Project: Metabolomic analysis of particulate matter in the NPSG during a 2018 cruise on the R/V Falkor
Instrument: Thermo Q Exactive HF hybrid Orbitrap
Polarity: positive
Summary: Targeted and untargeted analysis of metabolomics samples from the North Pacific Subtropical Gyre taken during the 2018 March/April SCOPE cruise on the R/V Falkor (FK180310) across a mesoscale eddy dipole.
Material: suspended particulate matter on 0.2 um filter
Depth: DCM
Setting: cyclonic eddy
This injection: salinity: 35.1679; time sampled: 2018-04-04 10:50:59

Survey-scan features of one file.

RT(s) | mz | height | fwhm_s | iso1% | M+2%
670 | 137.984 | 3.1e5 | 4 | - | -
670 | 103.087 | 2.9e5 | 4 | - | -
670 | 89.071 | 2.5e5 | 4 | - | -
670 | 272.970 | 2.3e5 | 5 | - | -
670 | 94.546 | 2.2e5 | 11 | - | -
670 | 102.067 | 2.2e5 | 6 | - | -
670 | 124.004 | 2.1e5 | 4 | - | -
670 | 112.087 | 2.1e5 | 4 | - | -
670 | 127.087 | 1.9e5 | 4 | - | -
670 | 113.071 | 1.8e5 | 5 | - | -
670 | 140.082 | 1.7e5 | 4 | - | -
670 | 123.007 | 1.6e5 | 4 | - | -
670 | 105.043 | 1.6e5 | 6 | - | -
670 | 128.082 | 1.5e5 | 4 | - | -
670 | 122.072 | 1.4e5 | 5 | - | -
670 | 221.023 | 1.3e5 | 157 | - | -
670 | 117.103 | 1.2e5 | 8 | - | -
670 | 84.056 | 9.0e4 | 6 | - | -
670 | 131.082 | 7.3e4 | 8 | - | -
670 | 172.133 | 5.2e4 | 61 | - | -
670 | 175.112 | 4.8e4 | 19 | - | -
670 | 88.051 | 4.5e4 | 10 | - | -
670 | 275.149 | 4.4e4 | 16 | - | -
671 | 207.073 | 6.6e4 | 204 | - | -
671 | 316.175 | 6.2e4 | 103 | - | -
671 | 86.072 | 5.9e4 | 131 | - | -
671 | 382.130 | 5.4e4 | 25 | - | -
671 | 273.170 | 5.3e4 | 69 | - | -
671 | 678.996 | 5.3e4 | 38 | - | -
671 | 290.269 | 5.0e4 | 44 | - | -
671 | 139.087 | 5.0e4 | 11 | - | -
671 | 286.165 | 4.9e4 | 75 | - | -
671 | 226.107 | 4.9e4 | 75 | - | -
671 | 313.164 | 4.7e4 | 37 | - | -
671 | 231.123 | 4.6e4 | 28 | - | -
671 | 142.123 | 4.5e4 | 46 | - | -
671 | 357.098 | 4.2e4 | 5 | - | -
671 | 271.116 | 4.2e4 | 13 | - | -
671 | 337.205 | 4.0e4 | 50 | - | -
671 | 236.953 | 4.0e4 | 11 | - | -
671 | 127.112 | 3.8e4 | 15 | - | -
672 | 198.040 | 2.4e5 | 93 | - | -
672 | 278.160 | 2.0e5 | 209 | - | -
672 | 411.989 | 1.9e5 | 172 | - | -
672 | 185.117 | 1.0e5 | 215 | - | -
672 | 142.002 | 3.9e4 | 6 | - | -
672 | 283.283 | 3.9e4 | 6 | - | -
672 | 207.138 | 3.7e4 | 11 | - | -
673 | 170.118 | 1.8e5 | 518 | - | -
673 | 60.058 | 8.9e4 | 5 | - | -
673 | 192.102 | 6.6e4 | 150 | - | -
673 | 183.034 | 4.6e4 | 41 | - | -
673 | 437.997 | 5.0e4 | 45 | - | -
673 | 259.118 | 3.5e4 | 15 | - | -
674 | 271.008 | 5.8e4 | 191 | - | -
675 | 267.977 | 4.2e4 | 15 | - | -
676 | 182.077 | 2.3e5 | 204 | - | -
677 | 136.087 | 3.7e4 | 7 | - | -
678 | 184.073 | 1.6e5 | 29 | - | -
678 | 156.102 | 8.4e4 | 208 | - | -
678 | 328.978 | 5.3e4 | 86 | - | -
678 | 191.107 | 4.8e4 | 24 | - | -
678 | 220.118 | 4.4e4 | 34 | - | -
679 | 360.202 | 6.0e4 | 116 | - | -
679 | 172.116 | 4.5e4 | 5 | - | -
680 | 143.070 | 4.4e4 | 19 | - | -
681 | 272.186 | 4.3e4 | 40 | - | -
682 | 140.067 | 4.2e4 | 18 | - | -
683 | 60.058 | 9.2e4 | 21 | - | -
683 | 90.092 | 9.0e4 | 158 | - | -
683 | 84.056 | 5.2e4 | 14 | - | -
683 | 138.066 | 5.0e4 | 7 | - | -
683 | 236.113 | 4.6e4 | 16 | - | -
683 | 376.196 | 4.3e4 | 16 | - | -
683 | 285.133 | 4.0e4 | 13 | - | -
683 | 223.097 | 3.7e4 | 7 | - | -
685 | 105.954 | 3.4e4 | 7 | - | -
686 | 119.069 | 3.9e4 | 26 | - | -
686 | 300.181 | 3.6e4 | 6 | - | -
687 | 104.107 | 6.0e4 | 30 | - | -
687 | 270.012 | 5.1e4 | 72 | - | -
687 | 290.269 | 4.5e4 | 87 | - | -
687 | 275.149 | 3.8e4 | 47 | - | -
688 | 87.045 | 3.8e4 | 23 | - | -
688 | 396.037 | 3.8e4 | 20 | - | -
688 | 146.129 | 3.7e4 | 15 | - | -
688 | 295.190 | 3.7e4 | 12 | - | -
688 | 179.997 | 3.6e4 | 10 | - | -
689 | 422.238 | 4.1e4 | 22 | - | -
689 | 226.047 | 3.7e4 | 8 | - | -
690 | 169.122 | 7.6e4 | 163 | - | -
690 | 408.223 | 6.6e4 | 151 | - | -
690 | 149.060 | 4.7e4 | 78 | - | -
690 | 143.055 | 4.4e4 | 8 | - | -
690 | 289.165 | 4.3e4 | 28 | - | -
690 | 112.062 | 4.2e4 | 9 | - | -
690 | 185.026 | 3.8e4 | 19 | - | -
691 | 88.076 | 2.7e5 | 214 | - | -
691 | 227.082 | 1.4e5 | 12 | - | -
691 | 269.035 | 1.0e5 | 149 | - | -
